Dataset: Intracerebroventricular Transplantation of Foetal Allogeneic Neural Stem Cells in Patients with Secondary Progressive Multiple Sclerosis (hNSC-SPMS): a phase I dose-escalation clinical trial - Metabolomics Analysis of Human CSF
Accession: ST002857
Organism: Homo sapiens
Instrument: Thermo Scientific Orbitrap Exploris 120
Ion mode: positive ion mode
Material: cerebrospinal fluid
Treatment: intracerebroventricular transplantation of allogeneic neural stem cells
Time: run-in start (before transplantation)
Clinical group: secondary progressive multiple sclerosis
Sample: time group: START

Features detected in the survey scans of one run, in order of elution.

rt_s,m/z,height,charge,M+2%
255,107.0199,1.8e5,-,-
255,227.2005,5.8e4,-,-
256,86.0065,5.6e4,-,-
256,90.5071,5.9e5,-,-
256,107.0199,2.3e5,-,-
256,113.0295,8.1e4,-,-
256,160.9724,5.5e4,-,-
257,597.1353,5.2e4,-,-
257,115.9642,3.0e5,-,-
257,186.9926,8.8e4,-,-
257,113.0294,9.7e4,-,-
258,98.0142,1.6e5,-,-
258,101.0118,8.5e4,-,-
258,68.9935,7.2e5,-,-
258,115.0170,5.4e4,-,-
258,392.0907,5.8e4,-,-
259,119.0295,1.6e5,-,-
259,141.9833,6.3e4,-,-
259,112.5197,1.3e5,-,-
259,111.0235,8.2e4,-,-
259,255.1955,5.3e4,-,-
260,90.5070,5.0e5,-,-
260,91.0277,8.1e4,-,-
260,181.9959,6.8e4,-,-
260,114.0171,6.1e4,-,-
260,259.5285,5.2e4,-,-
260,118.0864,8.8e5,-,-
260,113.0294,6.7e4,-,-
261,68.9935,6.9e5,-,-
261,112.5196,7.9e4,-,-
262,113.0295,7.1e4,-,-
262,90.5071,4.9e5,-,-
262,115.0172,7.6e4,-,-
263,112.5197,6.9e4,-,-
264,91.0088,5.3e4,-,-
264,118.0864,8.1e5,-,-
264,67.9959,5.3e4,-,-
264,539.1473,5.3e4,-,-
264,119.0295,1.4e5,-,-
265,90.5068,4.2e5,-,-
265,584.2052,6.6e4,-,-
265,111.0235,6.5e4,-,-
266,254.2196,5.4e4,-,-
267,98.0163,1.2e5,-,-
267,119.0294,1.1e5,-,-
268,90.5071,4.6e5,-,-
268,101.0114,5.4e4,-,-
268,225.1485,5.4e4,-,-
268,90.5071,4.8e5,-,-
268,105.0164,6.8e4,-,-
268,243.1591,6.7e4,-,-
268,73.0465,5.2e4,-,-
269,115.9642,2.3e5,-,-
269,87.5056,6.1e4,-,-
269,74.0601,5.6e4,-,-
269,68.9935,6.2e5,-,-
269,112.5196,9.9e4,-,-
269,78.5003,5.2e4,-,-
270,118.0864,8.6e5,-,-
270,113.0296,1.0e5,-,-
270,112.5194,6.6e4,-,-
270,90.5071,3.8e5,-,-
271,225.1849,5.3e4,-,-
271,115.9642,1.9e5,-,-
271,98.0159,8.0e4,-,-
271,125.5356,5.8e4,-,-
272,68.9935,5.4e5,-,-
272,74.0601,5.5e4,-,-
274,113.0294,5.3e4,-,-
275,98.0162,1.0e5,-,-
275,111.5302,6.1e4,-,-
275,112.5197,7.4e4,-,-
277,90.5070,4.4e5,-,-
277,239.1490,5.4e4,-,-
277,98.0162,7.9e4,-,-
278,112.5196,7.0e4,-,-
278,197.9848,5.5e4,-,-
278,115.9642,1.5e5,-,-
278,101.0118,5.9e4,-,-
278,109.5155,5.3e4,-,-
279,90.5071,4.2e5,-,-
279,113.0295,8.0e4,-,-
280,119.5174,6.0e4,-,-
281,119.0857,4.5e5,-,-
281,343.2480,5.3e4,-,-
281,98.0162,9.1e4,-,-
282,171.1015,5.6e4,-,-
282,101.0600,6.9e4,-,-
282,101.0114,6.9e4,-,-
282,482.1542,5.9e4,-,-
282,90.5071,3.7e5,-,-
282,113.0295,6.8e4,-,-
282,71.0290,6.0e4,-,-
282,143.9589,5.4e4,-,-
283,119.0294,1.2e5,-,-
284,90.5071,3.6e5,-,-
285,98.0156,6.7e4,-,-
285,112.5197,5.7e4,-,-
285,119.0294,8.1e4,-,-
286,88.0232,5.3e4,-,-
286,98.0161,9.1e4,-,-
286,78.5003,5.2e4,-,-
287,87.5057,5.6e4,-,-
287,365.1936,5.5e4,-,-
288,119.0295,1.0e5,-,-
290,99.5144,9.0e4,-,-
290,90.5071,3.5e5,-,-
290,171.1016,5.4e4,-,-
291,74.0600,5.6e4,-,-
292,90.5071,3.1e5,-,-
292,101.0599,6.9e4,-,-
292,154.0863,5.2e4,-,-
292,101.0117,8.2e4,-,-
293,98.0162,8.4e4,-,-
293,87.5054,6.4e4,-,-
294,98.0159,8.0e4,-,-
295,119.0294,8.0e4,-,-
296,119.0294,9.7e4,-,-
297,101.0599,6.6e4,-,-
297,91.0277,6.4e4,-,-
